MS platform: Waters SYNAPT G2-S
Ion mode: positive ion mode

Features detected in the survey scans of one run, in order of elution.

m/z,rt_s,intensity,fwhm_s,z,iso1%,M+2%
373.191,641,3.7e2,3,-,-,-
507.203,641,2.8e2,3,-,-,-
375.336,641,4.5e2,3,-,-,-
785.287,641,3.4e2,7,-,-,-
293.215,641,3.0e2,6,-,-,-
323.187,641,2.9e2,3,-,-,-
137.043,641,2.8e2,11,-,-,-
350.260,642,5.9e2,2,-,-,-
523.184,642,3.9e2,4,-,-,-
542.400,642,2.8e2,3,-,-,-
744.468,642,2.7e2,4,-,-,-
345.213,642,2.6e2,3,-,-,-
230.252,642,2.5e2,11,-,-,-
295.195,642,4.6e2,3,-,-,-
339.163,642,3.8e2,2,-,-,-
303.123,642,2.9e2,5,-,-,-
221.157,642,2.7e2,2,-,-,-
199.183,642,3.3e2,8,-,-,-
186.187,642,2.3e2,6,-,-,-
267.161,643,4.9e2,4,-,-,-
214.253,643,4.3e2,3,-,-,-
245.082,643,2.9e2,4,-,-,-
117.960,643,2.8e2,9,-,-,-
785.296,643,2.4e2,5,1,57,-
158.098,644,2.7e2,5,-,-,-
277.181,644,2.6e2,2,-,-,-
411.292,644,2.3e2,5,-,-,-
700.439,644,2.5e2,2,-,-,-
274.074,644,3.1e2,4,-,-,-
233.081,644,3.0e2,8,-,-,-
311.159,644,2.7e2,5,-,-,-
149.133,644,2.7e2,8,-,-,-
395.174,644,2.4e2,11,-,-,-
303.127,644,3.1e2,2,-,-,-
351.260,644,2.6e2,6,-,-,-
332.321,645,3.8e2,4,-,-,-
339.353,645,3.1e2,6,-,-,-
165.993,645,2.9e2,2,-,-,-
215.892,645,2.9e2,3,-,-,-
259.286,645,4.5e2,4,-,-,-
213.891,645,4.2e2,2,-,-,-
161.098,645,3.3e2,3,-,-,-
251.169,645,2.5e2,2,-,-,-
257.103,645,3.8e2,2,-,-,-
153.129,645,3.0e2,4,-,-,-
242.288,645,3.9e2,6,-,-,-
267.197,645,3.3e2,1,-,-,-
236.167,645,2.6e2,1,-,-,-
210.197,646,4.1e2,3,-,-,-
197.132,646,3.1e2,6,-,-,-
285.100,646,2.9e2,1,-,-,-
233.077,646,3.5e2,2,-,-,-
183.083,646,3.2e2,3,-,-,-
121.102,646,2.7e2,2,-,-,-
251.166,646,2.7e2,1,-,-,-
124.089,647,4.8e2,6,-,-,-
769.318,647,2.6e2,2,-,-,-
284.242,647,4.8e2,2,-,-,-
182.195,647,2.9e2,1,-,-,-
105.034,647,3.2e2,2,-,-,-
291.198,647,2.9e2,2,-,-,-
133.065,647,2.9e2,11,-,-,-
240.099,647,2.6e2,1,-,-,-
302.082,648,3.5e2,4,-,-,-
311.190,648,3.5e2,2,-,-,-
312.331,648,2.7e2,5,-,-,-
98.986,648,2.6e2,3,-,-,-
307.231,648,2.4e2,2,-,-,-
171.151,648,5.4e2,7,-,-,-
210.194,648,3.3e2,1,-,-,-
415.133,648,2.9e2,1,-,-,-
329.215,648,2.6e2,4,-,-,-
197.156,648,2.5e2,3,-,-,-
250.182,648,4.9e2,1,-,-,-
399.155,648,4.7e2,5,-,-,-
339.169,648,2.6e2,6,-,-,-
213.150,648,3.0e2,1,-,-,-
365.206,648,2.7e2,3,-,-,-
344.324,648,2.4e2,5,-,-,-
247.084,648,2.3e2,4,-,-,-
235.170,648,5.8e2,4,-,-,-
230.251,648,3.1e2,3,-,-,-
415.129,648,3.0e2,5,-,-,-
236.172,649,5.3e2,6,-,-,-
207.177,649,3.4e2,4,-,-,-
373.193,649,2.5e2,6,-,-,-
233.081,649,3.5e2,8,-,-,-
293.182,649,3.0e2,4,-,-,-
277.182,649,3.0e2,4,-,-,-
251.166,649,2.4e2,4,-,-,-
256.089,651,4.4e2,4,-,-,-
398.172,651,3.7e2,5,-,-,-
257.104,651,3.3e2,6,-,-,-
151.099,652,3.7e2,4,-,-,-
239.166,652,5.7e2,5,-,-,-
293.113,652,3.8e2,4,-,-,-
354.218,652,4.6e2,2,-,-,-
309.151,652,2.5e2,5,-,-,-
219.177,653,4.8e2,4,-,-,-
339.350,653,2.7e2,10,-,-,-
381.185,653,2.5e2,7,-,-,-
198.188,653,5.8e2,3,-,-,-
228.272,653,4.0e2,7,-,-,-
304.306,653,3.1e2,5,-,-,-
181.111,653,3.0e2,7,-,-,-
195.126,653,3.0e2,3,-,-,-
159.118,653,2.5e2,4,-,-,-
179.066,653,3.2e2,2,-,-,-
183.099,653,2.8e2,2,-,-,-
274.074,653,2.4e2,6,-,-,-
137.989,654,4.7e2,3,-,-,-
351.276,654,2.6e2,1,-,-,-
230.124,654,4.8e2,2,-,-,-
350.263,654,3.0e2,1,-,-,-
163.041,654,4.2e2,6,-,-,-
89.060,654,2.7e2,4,-,-,-
365.206,654,3.6e2,1,-,-,-
345.208,655,3.0e2,5,-,-,-
349.110,655,2.4e2,3,-,-,-
245.081,655,2.4e2,2,-,-,-
218.157,655,3.3e2,10,-,-,-
233.075,655,2.6e2,2,-,-,-
259.172,655,2.5e2,4,-,-,-
133.087,655,2.4e2,13,-,-,-
151.114,655,2.3e2,2,-,-,-
149.134,655,3.5e2,5,-,-,-
265.182,655,3.1e2,4,-,-,-
351.280,655,2.7e2,2,-,-,-
317.054,655,2.7e2,9,-,-,-
327.201,655,2.5e2,11,-,-,-
249.188,655,5.3e2,3,-,-,-
291.197,655,3.0e2,4,-,-,-
137.043,655,3.5e2,2,-,-,-
681.241,655,3.2e2,2,-,-,-
182.194,655,3.1e2,4,-,-,-
281.215,655,3.0e2,2,-,-,-
297.209,656,3.3e2,3,-,-,-
377.172,656,2.9e2,4,-,-,-
245.155,656,2.8e2,1,-,-,-
329.237,656,5.5e2,1,-,-,-
235.172,656,4.9e2,3,-,-,-
288.257,656,4.4e2,4,-,-,-
228.271,656,3.9e2,3,-,-,-
325.325,656,3.0e2,3,-,-,-
189.166,656,2.5e2,12,-,-,-
507.228,656,6.2e2,5,-,-,-
355.215,656,4.6e2,2,-,-,-
182.192,656,4.0e2,6,-,-,-
309.210,656,2.5e2,3,-,-,-
241.070,656,2.3e2,2,-,-,-
310.240,656,4.5e2,3,-,-,-
261.114,656,4.3e2,5,-,-,-
397.242,656,3.5e2,2,-,-,-
133.102,656,2.7e2,8,-,-,-
211.077,656,2.4e2,2,-,-,-
225.094,657,3.8e2,3,-,-,-
213.892,657,3.2e2,11,-,-,-
358.178,657,3.1e2,7,-,-,-
282.282,657,2.6e2,5,-,-,-
193.162,657,2.4e2,4,-,-,-
115.965,657,4.9e2,8,-,-,-
200.149,657,2.8e2,4,-,-,-
105.954,657,2.6e2,2,-,-,-
109.970,657,2.5e2,5,-,-,-
84.960,657,4.8e2,13,-,-,-
309.152,657,4.6e2,1,-,-,-
294.217,657,4.5e2,3,-,-,-
122.965,657,4.0e2,2,-,-,-
185.157,657,3.2e2,1,-,-,-
338.243,657,5.7e2,5,-,-,-
277.221,657,2.8e2,3,-,-,-
197.099,657,2.7e2,6,-,-,-
149.097,657,2.7e2,6,-,-,-
193.103,657,2.5e2,5,-,-,-
317.214,657,2.4e2,1,-,-,-
253.220,658,4.9e2,4,-,-,-
119.086,658,3.4e2,3,-,-,-
250.183,658,3.2e2,2,-,-,-
270.107,658,2.8e2,10,-,-,-
251.167,658,2.8e2,1,-,-,-
109.102,658,4.3e2,7,-,-,-
133.065,658,3.7e2,1,-,-,-
291.142,658,3.0e2,3,-,-,-
237.150,658,3.0e2,6,-,-,-
311.188,658,2.5e2,4,-,-,-
219.060,658,2.4e2,12,-,-,-
523.203,658,5.8e2,7,1,44,-
295.092,658,3.3e2,2,-,-,-
251.096,658,2.8e2,2,-,-,-
323.166,658,4.7e2,2,-,-,-
828.308,658,3.4e2,1,-,-,-
811.330,658,3.0e2,4,1,64,-
508.232,658,2.8e2,5,-,-,-
149.134,658,2.4e2,4,-,-,-
413.141,658,4.3e2,1,-,-,-
233.078,658,4.3e2,1,-,-,-
365.212,658,4.1e2,5,-,-,-
354.216,658,2.8e2,3,-,-,-
411.150,658,2.6e2,5,-,-,-
139.113,658,2.4e2,3,-,-,-
